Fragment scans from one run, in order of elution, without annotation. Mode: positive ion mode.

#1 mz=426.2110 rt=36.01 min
81.0691	9
101.0609	12
107.0834	3
307.9271	4
366.1969	49
366.2131	12
385.1599	10
426.2160	100

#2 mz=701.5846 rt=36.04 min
101.0643	3
312.2958	4
313.2917	13
342.9694	14
525.4666	12
701.5836	100

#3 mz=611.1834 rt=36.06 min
73.0475	10
147.0654	10
221.0846	24
222.0882	12
266.9986	35
268.0008	31
281.0511	30
282.0500	25
327.9679	6
355.0695	35
356.0705	100
385.9643	6
400.9870	11
401.9853	22
415.0354	6
416.0462	6
490.0633	7
611.1838	90

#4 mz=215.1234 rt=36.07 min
98.0970	9
103.0596	13
132.0832	7
160.1080	16
170.1008	12
180.0760	4
187.1158	53
215.1229	100

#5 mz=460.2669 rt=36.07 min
69.0366	8
107.0849	18
117.0677	4
119.0857	100
129.0524	6
129.0628	4
135.0819	33
415.2065	83

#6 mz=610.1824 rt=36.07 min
73.0491	9
147.0651	10
207.0318	4
221.0840	29
248.9865	3
250.9644	4
265.0197	6
266.9985	46
281.0507	37
326.9616	11
355.0690	100
371.0968	4
384.9514	7
400.9809	25
415.0391	11
489.0500	4
577.1339	2
610.1844	56

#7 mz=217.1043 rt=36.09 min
70.0674	3
80.9463	18
95.0825	13
199.1265	19
217.1007	100

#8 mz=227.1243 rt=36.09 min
55.0584	5
96.0835	43
127.0513	25
181.0744	20
227.1203	100

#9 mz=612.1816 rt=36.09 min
73.0489	12
147.0682	12
221.0851	23
222.0843	10
223.0810	14
266.9990	33
267.9969	12
268.9977	28
281.0482	23
282.0545	9
283.0499	17
328.9660	8
355.0686	49
356.0689	31
357.0678	100
402.9777	25
417.0288	8
612.1808	96

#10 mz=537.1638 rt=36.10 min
147.0655	28
148.0658	10
207.0273	15
221.0875	11
224.0627	10
265.0182	17
266.0204	18
281.0502	97
281.2957	22
282.0496	100
282.2756	37
282.2924	9
299.2996	11
326.9620	23
327.9627	36
416.0339	26
416.0595	9
504.1132	64

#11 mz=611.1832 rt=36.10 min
73.0489	11
147.0656	10
148.0670	5
221.0844	23
222.0831	20
266.9987	38
267.9999	24
281.0504	24
282.0533	24
327.9657	8
355.0721	50
356.0717	100
400.9822	13
401.9846	22
416.0328	10
490.0632	7
578.1366	6
611.1863	78

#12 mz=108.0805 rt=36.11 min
50.0156	7
51.0255	22
52.0187	5
53.0420	9
65.0400	48
66.0452	20
66.0563	4
67.0425	27
67.0515	22
77.0391	9
78.0349	25
79.0486	2
79.0554	15
80.0553	29
92.0498	33
93.0555	100
106.0636	11
108.0773	77

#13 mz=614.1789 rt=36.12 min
149.0630	13
221.0823	16
222.0888	23
223.0777	22
253.9763	14
268.0087	15
268.9988	42
281.0585	21
283.0467	68
284.0528	33
328.9732	21
355.0802	17
357.0726	100
358.0685	81
359.0666	67
402.9880	17
403.9966	22
404.9829	33

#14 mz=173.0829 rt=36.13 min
61.0003	11
69.0430	20
69.0523	8
70.0539	34
71.0622	60
76.0251	33
88.0098	40
90.9028	5
100.9609	5
103.0327	73
158.0603	24
173.0831	100

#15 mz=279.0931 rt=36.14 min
57.0739	2
65.0403	5
77.0409	4
93.0353	5
95.0062	1
121.0281	11
128.0596	2
129.0686	1
133.0191	2
149.0238	100
171.0355	4
173.0490	7
183.0357	3
201.0451	42
279.0934	35

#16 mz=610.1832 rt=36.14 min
73.0488	9
147.0662	10
207.0361	3
221.0851	31
248.9904	2
250.9661	4
265.0228	7
266.9994	48
281.0511	39
326.9660	7
355.0700	100
371.0987	5
384.9502	5
400.9849	23
415.0398	11
489.0582	4
577.1235	5
610.1829	48

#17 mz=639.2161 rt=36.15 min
80.9514	100

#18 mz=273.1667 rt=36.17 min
81.0703	4
163.1518	1
273.1665	100

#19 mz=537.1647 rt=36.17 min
147.0662	22
148.0644	10
207.0342	8
221.0830	9
248.9887	9
265.0195	9
266.0237	13
281.0508	87
281.3039	8
282.0517	100
282.2784	23
326.9637	16
327.9627	26
341.0155	9
342.0183	16
416.0379	31
504.1087	31
520.1291	11

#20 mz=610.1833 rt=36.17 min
73.0491	8
147.0648	10
207.0306	4
221.0852	33
250.9660	4
265.0177	8
266.9988	48
281.0520	40
311.2923	2
326.9650	10
355.0709	100
371.1004	5
384.9525	6
400.9874	26
415.0371	12
489.0603	5
577.1184	4
610.1820	52

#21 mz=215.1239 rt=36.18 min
77.0371	3
115.0520	24
128.0731	13
130.0615	6
160.1079	24
170.0945	54
187.1194	100
215.1213	83

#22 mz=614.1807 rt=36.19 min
73.0478	12
223.0836	15
266.9970	12
267.0219	12
268.9864	19
269.0043	15
269.9998	14
270.9968	25
283.0520	18
284.0506	12
355.0648	24
356.0718	25
357.0660	71
358.0651	48
359.0677	63
402.9932	10
404.9878	15
614.1749	100

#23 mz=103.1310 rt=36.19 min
58.0667	100
59.0693	28
72.0822	7
74.0973	47
75.0999	4

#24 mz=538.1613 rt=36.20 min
147.0655	26
149.0609	9
207.0300	10
221.0810	8
265.0156	15
267.0230	12
281.0523	89
282.0506	38
283.0472	100
326.9685	26
328.9478	13
328.9609	22
343.0094	9
415.0378	8
417.0360	38
505.1044	44
521.1396	13
538.1617	34

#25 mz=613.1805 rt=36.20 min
221.0863	18
222.0838	19
266.9982	17
268.0022	21
268.9958	23
269.9924	16
281.0519	19
282.0468	23
283.0527	16
284.0478	13
355.0699	17
356.0681	72
357.0692	80
358.0668	78
402.9831	15
403.9846	20
580.1030	11
613.1777	100

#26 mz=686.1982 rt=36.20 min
73.0493	16
208.0365	19
221.0749	41
222.0874	11
268.9965	17
283.0497	26
341.0155	53
342.0230	25
343.0038	11
343.0257	28
355.0730	22
357.0706	41
402.9724	31
429.0859	36
430.0927	48
431.0799	46
431.0988	30
686.1976	100

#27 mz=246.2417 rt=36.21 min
70.0678	7
77.0374	16
106.0910	3
129.0709	6
154.0704	10
156.0977	7
201.0521	4
228.1128	12
246.2453	100

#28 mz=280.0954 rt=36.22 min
65.0414	6
77.0390	10
78.0418	4
80.0316	2
95.0014	5
121.0276	20
122.0353	8
125.0156	4
129.0581	2
133.0355	5
149.0209	78
150.0251	87
171.0359	4
174.0499	19
201.0486	46
202.0426	26
202.0534	30
280.0920	100

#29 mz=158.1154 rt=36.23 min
57.0757	3
57.9367	14
63.0243	4
65.0400	4
91.0556	47
115.0559	77
130.0650	15
140.0546	37
141.0508	11
142.0705	48
143.0729	100
156.0838	28

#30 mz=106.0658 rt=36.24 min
50.0213	55
50.0284	11
51.0269	93
52.0198	5
52.0310	16
53.0467	16
77.0414	53
78.0361	79
79.0474	100

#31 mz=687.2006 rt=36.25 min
73.0459	4
341.0063	66
342.0043	8
342.0200	33
343.0255	33
356.0539	17
356.0797	38
357.0679	8
431.0919	65
432.0799	47
687.1973	100

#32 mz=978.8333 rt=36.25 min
599.4930	21
599.5153	3
617.5191	7
879.6986	6
879.7431	100
933.7391	21
978.8342	95

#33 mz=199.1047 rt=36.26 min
65.0440	5
69.0738	4
80.9420	3
80.9493	15
82.9451	6
121.0249	7
126.0505	19
137.0509	12
157.0990	8
169.0837	13
181.1126	100

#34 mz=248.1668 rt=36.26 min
98.0957	4
124.0860	7
125.0905	25
230.1344	100

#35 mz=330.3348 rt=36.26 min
85.0638	5
98.9832	12
148.0836	12
204.0567	4
312.3083	13
330.3348	100

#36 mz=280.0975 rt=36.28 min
57.0763	3
65.0417	6
66.0430	6
77.0399	10
93.0375	14
121.0252	5
122.0345	5
129.0685	4
130.0701	6
149.0222	99
150.0270	100
153.0666	4
171.0338	9
173.0415	3
184.0338	3
201.0486	49
202.0482	66
280.0984	95

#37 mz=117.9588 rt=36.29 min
55.0567	100
56.0528	44
57.0582	53
58.0673	14
58.0748	5
59.9295	5
72.0823	55

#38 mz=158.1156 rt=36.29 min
50.0219	9
55.0569	7
83.0872	12
89.0381	4
90.0424	13
91.0570	27
115.0481	14
115.0564	19
116.0531	48
128.0477	15
131.0652	10
142.0635	53
143.0720	100
156.0781	25

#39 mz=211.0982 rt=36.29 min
98.0665	3
140.0503	8
167.0626	9
182.0668	19
183.1554	28
184.0806	7
194.0790	10
211.0954	100

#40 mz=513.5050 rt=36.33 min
80.9446	5
257.2693	5
284.2734	15
513.5049	100

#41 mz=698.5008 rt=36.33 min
221.0778	14
653.4276	73
681.4730	100

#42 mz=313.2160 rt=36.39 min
55.0550	35
71.0893	30
80.9484	100
85.1040	44
91.0514	46
98.9817	48
102.0902	36
196.8717	50
230.1512	73
245.0993	75
271.1768	59

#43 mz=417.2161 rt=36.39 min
80.9482	94
254.8283	42
367.0724	100

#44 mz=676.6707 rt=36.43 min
69.0746	11
81.0659	1
111.1177	13
139.1107	5
255.2272	7
282.2832	3
303.2975	13
321.3063	17
321.3242	12
322.3175	22
337.2710	11
338.3324	31
338.3519	60
339.3465	100
339.3684	8
546.3802	4
631.5972	4
676.6772	18

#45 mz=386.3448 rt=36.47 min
70.0734	5
82.9483	5
101.0580	24
152.0571	59
165.0710	31
341.0943	100

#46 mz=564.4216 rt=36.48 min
135.1190	99
137.1377	100

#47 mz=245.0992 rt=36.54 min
70.0709	11
120.0789	100
154.0703	49

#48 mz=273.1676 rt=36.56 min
67.0533	2
72.0811	5
175.1512	11
273.1677	100

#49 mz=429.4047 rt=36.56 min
93.0717	3
149.1389	13
321.3237	24
338.3461	100

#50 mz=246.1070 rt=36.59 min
70.0640	46
77.0395	21
91.0602	7
106.0902	16
141.0749	9
201.0349	66
201.0525	50
228.1003	47
228.1259	24
228.2272	100

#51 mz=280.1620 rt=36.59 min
57.0740	2
66.0448	5
77.0415	4
78.0451	7
80.0259	3
93.0326	4
121.0288	11
122.0346	10
128.0611	5
149.0243	100
150.0262	76
152.0590	4
153.0682	4
155.0793	4
173.0525	8
184.0414	6
201.0446	35
202.0495	58

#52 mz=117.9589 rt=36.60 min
55.0573	100
56.0536	41
56.0610	5
57.0599	65
58.0693	32
59.9312	70
72.0794	38
76.9275	12
76.9337	6

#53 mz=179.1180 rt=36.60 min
65.0409	16
77.0420	4
96.8973	5
133.0851	6
135.0181	17
137.9238	23
179.1171	100

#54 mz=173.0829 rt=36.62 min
69.0482	14
70.0539	8
71.0630	41
76.0225	35
88.0085	16
90.9048	18
103.0333	11
115.0578	5
129.0336	8
158.0645	12
173.0865	100

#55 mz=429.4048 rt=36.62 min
69.0736	4
321.3088	21
321.3334	9
338.3365	100

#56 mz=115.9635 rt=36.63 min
54.0385	6
55.0584	7
57.9382	32
58.0678	3
68.0497	6
70.0672	100
73.9363	5
74.9388	21
81.0702	3

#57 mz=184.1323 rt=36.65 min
77.0402	100
91.0562	16
116.0572	53
128.0684	92
138.0880	76

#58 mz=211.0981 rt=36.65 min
70.0674	13
166.0561	12
167.0633	4
168.0717	4
169.0694	16
183.0769	13
184.0951	49
194.0670	31
211.0980	100

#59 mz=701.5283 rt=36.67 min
95.0847	4
701.5322	100

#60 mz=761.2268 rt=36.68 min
222.0819	4
282.0648	13
283.0540	13
416.0642	11
761.2188	100

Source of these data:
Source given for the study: vinegar
MS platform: Agilent 5977B,  TripleTOF5600
Material: commercial vinegar
Title: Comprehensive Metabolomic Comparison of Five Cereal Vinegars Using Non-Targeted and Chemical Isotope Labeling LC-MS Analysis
